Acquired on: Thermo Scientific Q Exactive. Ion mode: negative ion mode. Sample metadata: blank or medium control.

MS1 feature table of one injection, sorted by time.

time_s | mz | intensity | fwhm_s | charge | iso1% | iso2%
1160 | 305.160 | 2.4e4 | 22 | - | - | -
1160 | 215.129 | 2.0e4 | 8 | - | - | -
1160 | 104.021 | 2.0e4 | 32 | - | - | -
1161 | 165.041 | 1.1e5 | 2 | - | - | -
1162 | 125.061 | 2.3e4 | 7 | - | - | -
1162 | 140.963 | 5.2e4 | 17 | - | - | -
1162 | 181.025 | 2.1e4 | 6 | - | - | -
1162 | 180.033 | 2.0e4 | 20 | - | - | -
1163 | 209.154 | 2.2e4 | 42 | - | - | -
1163 | 299.259 | 2.3e4 | 66 | - | - | -
1164 | 303.145 | 2.0e4 | 5 | - | - | -
1164 | 298.156 | 2.0e4 | 4 | - | - | -
1165 | 322.123 | 2.3e4 | 59 | - | - | -
1165 | 322.950 | 2.2e4 | 10 | - | - | -
1165 | 289.087 | 2.1e4 | 20 | - | - | -
1165 | 223.134 | 2.0e4 | 16 | - | - | -
1166 | 165.041 | 1.0e5 | 6 | - | - | -
1166 | 119.061 | 4.0e4 | 5 | - | - | -
1166 | 106.986 | 2.2e4 | 3 | - | - | -
1166 | 204.913 | 2.0e4 | 12 | - | - | -
1166 | 155.082 | 2.2e4 | 15 | - | - | -
1167 | 107.036 | 2.2e4 | 9 | - | - | -
1167 | 112.999 | 2.0e4 | 12 | - | - | -
1167 | 138.028 | 1.9e4 | 7 | - | - | -
1168 | 345.282 | 2.8e4 | 61 | - | - | -
1169 | 117.004 | 4.1e4 | 11 | - | - | -
1169 | 236.096 | 2.0e4 | 4 | - | - | -
1169 | 236.105 | 2.0e4 | 7 | - | - | -
1170 | 119.050 | 2.6e4 | 7 | - | - | -
1170 | 307.968 | 2.1e4 | 15 | - | - | -
1170 | 158.082 | 2.1e4 | 14 | - | - | -
1171 | 165.041 | 1.2e5 | 8 | - | - | -
1171 | 220.936 | 2.6e4 | 56 | - | - | -
1172 | 243.160 | 2.2e4 | 4 | - | - | -
1172 | 181.025 | 2.1e4 | 16 | - | - | -
1172 | 173.045 | 2.1e4 | 5 | - | - | -
1172 | 189.140 | 2.0e4 | 3 | - | - | -
1173 | 117.004 | 3.8e4 | 4 | - | - | -
1173 | 119.077 | 1.4e5 | 8 | - | - | -
1173 | 155.064 | 4.6e4 | 9 | - | - | -
1174 | 282.252 | 2.4e4 | 35 | - | - | -
1174 | 164.978 | 2.2e4 | 17 | - | - | -
1175 | 119.061 | 3.4e4 | 6 | - | - | -
1175 | 197.082 | 2.3e4 | 38 | - | - | -
1176 | 126.031 | 2.2e4 | 7 | - | - | -
1176 | 180.991 | 2.0e4 | 7 | - | - | -
1176 | 305.160 | 2.5e4 | 25 | - | - | -
1176 | 243.160 | 2.1e4 | 4 | - | - | -
1177 | 247.181 | 2.1e4 | 5 | - | - | -
1178 | 165.020 | 9.8e4 | 17 | - | - | -
1179 | 119.061 | 3.2e4 | 5 | - | - | -
1179 | 147.066 | 2.2e4 | 19 | - | - | -
1179 | 156.965 | 2.0e4 | 4 | - | - | -
1180 | 117.004 | 4.3e4 | 9 | - | - | -
1180 | 124.004 | 2.2e4 | 19 | - | - | -
1180 | 155.082 | 2.1e4 | 6 | - | - | -
1180 | 140.964 | 4.6e4 | 7 | - | - | -
1180 | 154.940 | 4.2e4 | 7 | - | - | -
1180 | 307.968 | 2.0e4 | 9 | - | - | -
1181 | 165.041 | 1.0e5 | 7 | - | - | -
1182 | 201.025 | 1.2e5 | 33 | - | - | -
1182 | 165.020 | 9.8e4 | 12 | - | - | -
1182 | 154.994 | 4.1e4 | 21 | - | - | -
1182 | 95.011 | 2.6e4 | 16 | - | - | -
1182 | 297.280 | 2.4e4 | 15 | - | - | -
1182 | 249.161 | 2.3e4 | 30 | - | - | -
1182 | 177.056 | 2.0e4 | 42 | - | - | -
1182 | 105.019 | 2.0e4 | 14 | - | - | -
1183 | 329.183 | 2.0e4 | 5 | - | - | -
1183 | 122.061 | 2.3e4 | 25 | - | - | -
1184 | 165.041 | 1.0e5 | 4 | - | - | -
1184 | 94.951 | 2.8e4 | 7 | - | - | -
1184 | 180.991 | 2.1e4 | 4 | - | - | -
1184 | 273.134 | 2.0e4 | 15 | - | - | -
1185 | 74.962 | 2.2e4 | 13 | - | - | -
1185 | 322.124 | 2.4e4 | 10 | - | - | -
1186 | 234.098 | 2.1e4 | 26 | - | - | -
1187 | 119.061 | 4.0e4 | 9 | - | - | -
1187 | 169.050 | 2.5e4 | 61 | - | - | -
1189 | 165.041 | 9.6e4 | 8 | - | - | -
1191 | 147.066 | 2.3e4 | 8 | - | - | -
1191 | 148.063 | 2.2e4 | 7 | - | - | -
1191 | 136.892 | 2.1e4 | 7 | - | - | -
1191 | 78.959 | 2.0e4 | 4 | - | - | -
1191 | 181.025 | 2.0e4 | 7 | - | - | -
1191 | 215.129 | 2.0e4 | 12 | - | - | -
1193 | 118.994 | 1.5e5 | 2 | - | - | -
1193 | 119.061 | 3.1e4 | 3 | - | - | -
1193 | 127.015 | 2.0e4 | 13 | - | - | -
1193 | 322.123 | 2.0e4 | 5 | - | - | -
1194 | 247.892 | 2.2e4 | 4 | - | - | -
1195 | 165.067 | 2.2e4 | 9 | - | - | -
1195 | 121.041 | 2.2e4 | 5 | - | - | -
1197 | 165.020 | 9.7e4 | 10 | - | - | -
